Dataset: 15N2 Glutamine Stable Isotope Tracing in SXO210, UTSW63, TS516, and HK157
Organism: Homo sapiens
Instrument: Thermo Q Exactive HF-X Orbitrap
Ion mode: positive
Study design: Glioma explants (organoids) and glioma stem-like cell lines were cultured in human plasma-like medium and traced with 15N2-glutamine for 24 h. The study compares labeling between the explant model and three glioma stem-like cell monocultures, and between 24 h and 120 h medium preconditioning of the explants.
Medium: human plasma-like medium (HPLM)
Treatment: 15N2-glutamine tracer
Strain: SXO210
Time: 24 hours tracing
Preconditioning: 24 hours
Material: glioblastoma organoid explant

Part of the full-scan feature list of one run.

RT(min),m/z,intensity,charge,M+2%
1.10,429.087,7.5e5,-,-
1.10,413.265,7.4e5,-,-
1.10,329.004,7.2e5,-,-
1.10,339.344,5.7e5,-,-
1.10,337.273,5.3e5,-,-
1.10,550.553,4.7e5,-,-
1.10,684.201,4.3e5,-,-
1.10,284.293,3.9e5,-,-
1.10,103.054,3.5e5,-,-
1.10,173.132,3.4e5,-,-
1.10,171.137,3.3e5,-,-
1.12,614.481,7.3e5,-,-
1.12,371.100,7.1e5,-,-
1.12,424.361,6.9e5,-,-
1.12,482.403,6.8e5,-,-
1.12,256.263,6.5e5,-,-
1.12,261.132,6.4e5,-,-
1.12,354.335,6.0e5,-,-
1.12,554.460,5.9e5,-,-
1.12,637.466,5.7e5,-,-
1.12,672.523,5.7e5,-,-
1.12,593.407,5.5e5,-,-
1.12,616.460,5.2e5,-,-
1.12,466.409,5.1e5,-,-
1.12,379.237,5.0e5,-,-
1.12,105.033,5.0e5,-,-
1.12,634.450,5.0e5,-,-
1.12,634.414,4.8e5,-,-
1.12,520.508,4.7e5,-,-
1.12,227.200,4.6e5,-,-
1.12,408.367,4.5e5,-,-
1.12,723.508,4.5e5,-,-
1.12,343.187,4.3e5,-,-
1.12,113.059,4.1e5,-,-
1.12,503.105,4.1e5,-,-
1.12,558.419,3.9e5,-,-
1.12,137.096,2.7e5,-,-
1.12,530.365,2.7e5,-,-
1.14,540.444,7.5e5,-,-
1.14,593.439,7.2e5,2,-
1.14,434.778,7.2e5,-,-
1.14,502.336,6.9e5,-,-
1.14,840.565,6.7e5,-,-
1.14,571.426,6.5e5,2,-
1.14,372.274,6.3e5,-,-
1.14,271.187,6.1e5,-,-
1.14,165.090,6.1e5,-,-
1.14,263.148,5.9e5,-,-
1.14,208.169,5.8e5,-,-
1.14,361.234,5.5e5,-,-
1.14,659.478,4.9e5,-,-
1.14,601.437,4.9e5,-,-
1.14,394.351,4.7e5,-,-
1.14,93.070,4.6e5,-,-
1.14,688.518,4.5e5,-,-
1.14,240.180,4.4e5,-,-
1.14,237.184,4.2e5,-,-
1.14,484.383,4.2e5,-,-
1.14,195.137,4.0e5,-,-
1.14,256.226,3.9e5,-,-
1.14,233.189,3.6e5,-,-
1.14,540.409,3.3e5,-,-
1.14,123.116,3.3e5,-,-
1.14,94.064,2.3e5,-,-
1.16,628.497,6.7e5,-,-
1.16,438.377,6.5e5,-,-
1.16,553.311,6.5e5,-,-
1.16,636.429,6.5e5,-,-
1.16,584.470,6.4e5,-,-
1.16,114.066,6.3e5,-,-
1.16,537.338,6.1e5,-,-
1.16,527.401,5.8e5,2,-
1.16,155.154,5.8e5,-,-
1.16,206.190,5.7e5,-,-
1.16,452.393,5.5e5,-,-
1.16,505.387,5.4e5,-,-
1.16,509.286,5.4e5,-,-
1.16,243.684,5.3e5,-,-
1.16,590.424,5.3e5,-,-
1.16,465.260,5.1e5,-,-
1.16,297.132,5.1e5,-,-
1.16,546.398,5.0e5,-,-
1.16,704.007,4.9e5,-,-
1.16,101.059,4.9e5,-,-
1.16,121.101,4.8e5,-,-
1.16,681.494,4.8e5,-,-
1.16,337.197,4.7e5,-,-
1.16,440.356,4.6e5,-,-
1.16,140.010,4.3e5,-,-
1.16,380.336,3.9e5,-,-
1.16,642.513,3.6e5,-,-
1.16,680.456,3.3e5,-,-
1.16,612.180,3.3e5,-,-
1.16,133.101,3.2e5,-,-
1.16,125.096,3.1e5,-,-
1.16,200.200,2.9e5,-,-
1.16,904.690,2.9e5,-,-
1.16,470.367,2.4e5,-,-
1.16,139.111,2.0e5,-,-
1.17,600.465,7.2e5,-,-
